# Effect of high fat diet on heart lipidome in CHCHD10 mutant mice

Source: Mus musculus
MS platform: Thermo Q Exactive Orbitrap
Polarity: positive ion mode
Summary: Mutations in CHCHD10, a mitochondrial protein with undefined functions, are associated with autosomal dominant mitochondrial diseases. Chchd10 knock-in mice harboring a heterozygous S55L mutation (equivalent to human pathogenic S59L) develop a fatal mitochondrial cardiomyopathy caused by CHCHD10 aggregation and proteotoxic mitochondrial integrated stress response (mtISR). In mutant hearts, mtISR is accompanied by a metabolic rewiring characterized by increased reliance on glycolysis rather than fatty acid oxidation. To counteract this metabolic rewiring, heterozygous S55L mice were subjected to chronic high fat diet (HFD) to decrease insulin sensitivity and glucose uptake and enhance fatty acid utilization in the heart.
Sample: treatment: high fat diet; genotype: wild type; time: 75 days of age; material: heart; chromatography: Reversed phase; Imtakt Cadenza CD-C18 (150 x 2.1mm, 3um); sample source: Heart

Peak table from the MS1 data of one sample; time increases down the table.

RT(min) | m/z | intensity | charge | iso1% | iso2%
25.10 | 634.539 | 3.3e5 | - | - | -
25.10 | 923.744 | 2.8e5 | - | - | -
25.10 | 804.779 | 2.6e5 | - | - | -
25.12 | 589.555 | 3.3e6 | 1 | 48 | -
25.12 | 867.777 | 2.8e6 | 1 | 63 | 18
25.12 | 893.792 | 1.5e6 | 1 | 60 | -
25.12 | 882.760 | 1.2e6 | - | - | -
25.12 | 946.916 | 7.2e5 | 1 | 60 | -
25.12 | 1022.906 | 5.4e5 | 1 | 95 | -
25.12 | 786.600 | 4.8e5 | - | - | -
25.12 | 718.650 | 3.7e5 | - | - | -
25.12 | 897.729 | 3.0e5 | - | - | -
25.12 | 638.571 | 2.7e5 | - | - | -
25.12 | 438.379 | 2.6e5 | - | - | -
25.12 | 947.789 | 2.6e5 | - | - | -
25.12 | 625.519 | 2.3e5 | - | - | -
25.12 | 1155.025 | 2.3e5 | 1 | 113 | -
25.14 | 841.761 | 2.0e6 | 1 | 55 | -
25.14 | 845.794 | 1.2e6 | 1 | 51 | 23
25.14 | 972.933 | 3.6e5 | 1 | 49 | -
25.14 | 341.305 | 3.3e5 | - | - | -
25.14 | 659.597 | 3.3e5 | 1 | 39 | -
25.14 | 643.602 | 3.0e5 | 1 | 29 | -
25.14 | 821.741 | 2.8e5 | - | - | -
25.14 | 1054.972 | 2.8e5 | 1 | 88 | -
25.14 | 695.009 | 2.7e5 | - | - | -
25.16 | 1042.971 | 1.4e6 | 1 | 78 | 35
25.16 | 591.571 | 1.2e6 | - | - | -
25.16 | 996.891 | 1.0e6 | 1 | 78 | -
25.16 | 1028.957 | 1.0e6 | 1 | 84 | -
25.16 | 819.779 | 9.8e5 | 1 | 68 | -
25.16 | 989.848 | 9.7e5 | - | - | -
25.16 | 871.809 | 6.9e5 | 1 | 65 | -
25.16 | 920.900 | 5.7e5 | 1 | 84 | -
25.16 | 788.614 | 4.6e5 | - | - | -
25.16 | 870.753 | 3.6e5 | - | - | -
25.16 | 1121.997 | 2.3e5 | - | - | -
25.16 | 1102.920 | 2.3e5 | - | - | -
25.16 | 556.442 | 2.2e5 | - | - | -
25.16 | 794.567 | 2.2e5 | - | - | -
25.18 | 963.832 | 4.0e6 | - | - | -
25.18 | 1016.956 | 3.4e6 | 1 | 69 | 28
25.18 | 810.790 | 2.8e6 | 1 | 50 | 17
25.18 | 537.523 | 2.4e6 | 1 | 37 | 6
25.18 | 1002.941 | 2.0e6 | 1 | 86 | -
25.18 | 1016.898 | 1.2e6 | 1 | 86 | -
25.18 | 633.581 | 1.2e6 | 1 | 50 | -
25.18 | 995.838 | 7.6e5 | 1 | 67 | -
25.18 | 1022.796 | 7.5e5 | - | - | -
25.18 | 566.558 | 7.1e5 | - | - | -
25.18 | 661.952 | 4.9e5 | - | - | -
25.18 | 617.586 | 4.0e5 | - | - | -
25.18 | 632.569 | 3.4e5 | - | - | -
25.18 | 1048.811 | 3.3e5 | 1 | 67 | -
25.18 | 561.524 | 2.9e5 | - | - | -
25.18 | 752.561 | 2.4e5 | - | - | -
25.18 | 1104.930 | 2.2e5 | - | - | -
25.20 | 953.791 | 1.4e6 | 1 | 64 | 29
25.20 | 565.555 | 1.1e6 | - | - | -
25.20 | 979.808 | 7.6e5 | 1 | 72 | 34
25.20 | 1068.987 | 4.0e5 | 1 | 74 | -
25.20 | 526.432 | 3.7e5 | - | - | -
25.20 | 676.999 | 3.6e5 | - | - | -
25.20 | 815.745 | 3.5e5 | - | - | -
25.20 | 793.763 | 3.3e5 | - | - | -
25.20 | 761.586 | 3.1e5 | - | - | -
25.20 | 735.063 | 3.0e5 | - | - | -
25.20 | 1067.010 | 3.0e5 | - | - | -
25.20 | 1061.928 | 2.8e5 | - | - | -
25.22 | 990.940 | 4.7e6 | 1 | 76 | 24
25.22 | 976.925 | 3.6e6 | 1 | 65 | 20
25.22 | 605.550 | 3.4e6 | 1 | 42 | -
25.22 | 927.776 | 1.9e6 | 1 | 68 | 26
25.22 | 970.826 | 1.2e6 | - | - | -
25.22 | 996.781 | 1.0e6 | 1 | 52 | -
25.22 | 907.945 | 5.9e5 | - | - | -
25.22 | 550.628 | 4.2e5 | - | - | -
25.22 | 482.406 | 3.6e5 | - | - | -
25.22 | 766.582 | 2.5e5 | - | - | -
25.24 | 948.889 | 2.9e6 | 1 | 51 | -
25.24 | 607.566 | 1.6e6 | 1 | 40 | -
25.24 | 969.823 | 1.2e6 | - | - | -
25.24 | 664.457 | 6.5e5 | - | - | -
25.24 | 570.458 | 3.0e5 | - | - | -
25.24 | 680.481 | 2.9e5 | - | - | -
25.24 | 501.409 | 2.7e5 | - | - | -
25.24 | 290.269 | 2.3e5 | - | - | -
25.26 | 992.900 | 5.3e6 | 1 | 69 | -
25.26 | 885.787 | 3.1e6 | 1 | 66 | 25
25.26 | 1036.923 | 1.8e6 | 1 | 70 | -
25.26 | 579.534 | 1.3e6 | 1 | 34 | -
25.26 | 943.808 | 1.2e6 | 1 | 61 | -
25.26 | 897.826 | 5.4e5 | - | - | -
25.26 | 901.762 | 5.2e5 | - | - | -
25.26 | 1044.929 | 3.9e5 | 1 | 93 | -
25.26 | 1157.040 | 3.2e5 | - | - | -
25.26 | 808.739 | 2.4e5 | - | - | -
25.26 | 858.759 | 2.3e5 | - | - | -
25.28 | 1010.908 | 3.7e6 | 1 | 71 | -
25.28 | 998.909 | 1.3e6 | 1 | 69 | -
25.28 | 391.284 | 7.3e5 | - | - | -
25.28 | 632.529 | 5.8e5 | - | - | -
25.28 | 515.425 | 4.4e5 | 1 | 32 | -
25.28 | 736.062 | 3.4e5 | - | - | -
25.28 | 970.767 | 3.2e5 | - | - | -
25.28 | 1062.937 | 2.9e5 | 1 | 76 | -
25.28 | 510.560 | 2.8e5 | - | - | -
25.28 | 818.795 | 2.7e5 | - | - | -
25.30 | 1127.061 | 1.6e6 | 1 | 90 | 43
25.30 | 919.807 | 9.5e5 | 1 | 61 | -
25.30 | 949.854 | 4.7e5 | 1 | 89 | -
25.30 | 1183.057 | 4.0e5 | - | - | -
25.30 | 850.822 | 3.6e5 | 1 | 80 | -
25.30 | 1024.967 | 3.0e5 | - | - | -
25.30 | 676.003 | 2.3e5 | - | - | -
25.32 | 971.838 | 1.5e6 | 1 | 69 | -
25.32 | 663.949 | 4.2e5 | - | - | -
25.32 | 1015.866 | 3.6e5 | 1 | 64 | -
25.32 | 1050.981 | 3.2e5 | 1 | 100 | -
25.32 | 898.829 | 2.4e5 | - | - | -
25.34 | 972.893 | 5.3e6 | 1 | 69 | -
25.34 | 945.822 | 1.6e6 | 1 | 76 | -
25.34 | 903.742 | 3.6e5 | 1 | 59 | -
25.34 | 924.843 | 3.1e5 | - | - | -
25.34 | 1158.043 | 2.7e5 | - | - | -
25.34 | 468.390 | 2.5e5 | - | - | -
25.36 | 977.848 | 5.7e5 | - | - | -
25.38 | 675.678 | 2.3e6 | 1 | 47 | 14
25.38 | 895.852 | 1.1e6 | 1 | 47 | -
25.38 | 834.600 | 1.0e6 | 1 | 55 | -
25.38 | 680.633 | 9.0e5 | 1 | 49 | -
25.38 | 668.634 | 7.7e5 | 1 | 49 | -
25.38 | 792.553 | 6.8e5 | - | - | -
25.38 | 760.584 | 6.7e5 | - | - | -
25.38 | 1026.992 | 6.5e5 | 1 | 68 | -
25.38 | 811.604 | 6.5e5 | - | - | -
25.38 | 806.568 | 6.2e5 | - | - | -
25.38 | 820.739 | 5.6e5 | - | - | -
25.38 | 782.569 | 5.1e5 | - | - | -
25.38 | 758.569 | 4.9e5 | - | - | -
25.38 | 787.603 | 4.6e5 | - | - | -
25.38 | 808.583 | 3.8e5 | - | - | -
25.38 | 806.796 | 3.7e5 | 1 | 48 | -
25.38 | 673.589 | 3.2e5 | 1 | 57 | -
25.38 | 618.513 | 3.1e5 | - | - | -
25.38 | 929.758 | 3.1e5 | - | - | -
25.38 | 877.726 | 2.9e5 | 1 | 61 | -
25.38 | 386.378 | 2.2e5 | - | - | -
25.38 | 789.619 | 2.1e5 | - | - | -
25.40 | 643.602 | 6.3e5 | 1 | 41 | -
25.40 | 858.827 | 5.9e5 | 1 | 53 | -
25.40 | 645.618 | 5.9e5 | 1 | 48 | -
25.42 | 832.811 | 6.7e5 | 1 | 56 | -
25.42 | 1000.965 | 4.1e5 | 1 | 65 | -
25.42 | 874.828 | 3.3e5 | - | - | -
25.42 | 1056.987 | 2.7e5 | 1 | 84 | -
25.42 | 1069.031 | 2.6e5 | 1 | 88 | -
25.44 | 1012.923 | 2.3e6 | 1 | 69 | -
25.44 | 921.824 | 1.5e6 | 1 | 60 | 29
25.44 | 1018.915 | 1.3e6 | 1 | 62 | -
25.44 | 948.932 | 7.0e5 | 1 | 69 | -
25.44 | 899.842 | 4.5e5 | 1 | 57 | -
25.44 | 564.543 | 4.4e5 | - | - | -
25.44 | 1071.001 | 4.0e5 | 1 | 76 | -
25.44 | 873.827 | 3.4e5 | - | - | -
25.44 | 1017.880 | 3.0e5 | - | - | -
25.44 | 512.416 | 2.3e5 | - | - | -
25.46 | 591.571 | 3.6e6 | 1 | 47 | -
25.46 | 869.793 | 3.4e6 | 1 | 64 | 17
25.46 | 895.809 | 2.1e6 | 1 | 66 | -
25.46 | 991.864 | 1.4e6 | - | - | -
25.46 | 847.812 | 9.8e5 | 1 | 70 | 23
25.46 | 619.602 | 9.6e5 | 1 | 51 | -
25.46 | 617.587 | 8.1e5 | 1 | 54 | -
25.46 | 737.058 | 6.5e5 | 1 | 65 | -
25.46 | 1030.972 | 5.6e5 | 1 | 86 | -
25.46 | 974.948 | 4.7e5 | 1 | 69 | -
25.46 | 1024.921 | 4.0e5 | - | - | -
25.46 | 1095.043 | 2.4e5 | 1 | 74 | -
25.48 | 565.555 | 3.1e6 | 1 | 41 | 11
25.48 | 965.849 | 2.8e6 | 1 | 34 | -
25.48 | 1044.988 | 8.4e5 | 1 | 79 | 28
25.48 | 593.587 | 8.2e5 | 1 | 58 | -
25.48 | 997.854 | 5.6e5 | 1 | 79 | -
25.48 | 821.793 | 4.2e5 | 1 | 76 | -
25.48 | 885.768 | 3.1e5 | - | - | -
25.48 | 1050.828 | 2.4e5 | - | - | -
25.51 | 838.822 | 4.6e6 | 1 | 55 | 18
25.51 | 939.833 | 2.8e6 | 1 | 39 | 14
25.51 | 843.777 | 1.5e6 | 1 | 41 | 16
25.51 | 1018.971 | 8.1e5 | 1 | 65 | 23
25.51 | 1004.955 | 6.6e5 | 1 | 57 | 27
25.51 | 537.522 | 4.8e5 | 1 | 31 | -
25.51 | 981.824 | 4.5e5 | 1 | 50 | 24
25.51 | 955.808 | 3.9e5 | 1 | 65 | -
25.51 | 846.827 | 3.2e5 | - | - | -
25.51 | 872.839 | 2.8e5 | - | - | -
25.51 | 633.582 | 2.4e5 | - | - | -
25.51 | 1024.814 | 2.2e5 | - | - | -
25.53 | 1020.930 | 8.2e5 | 1 | 78 | -
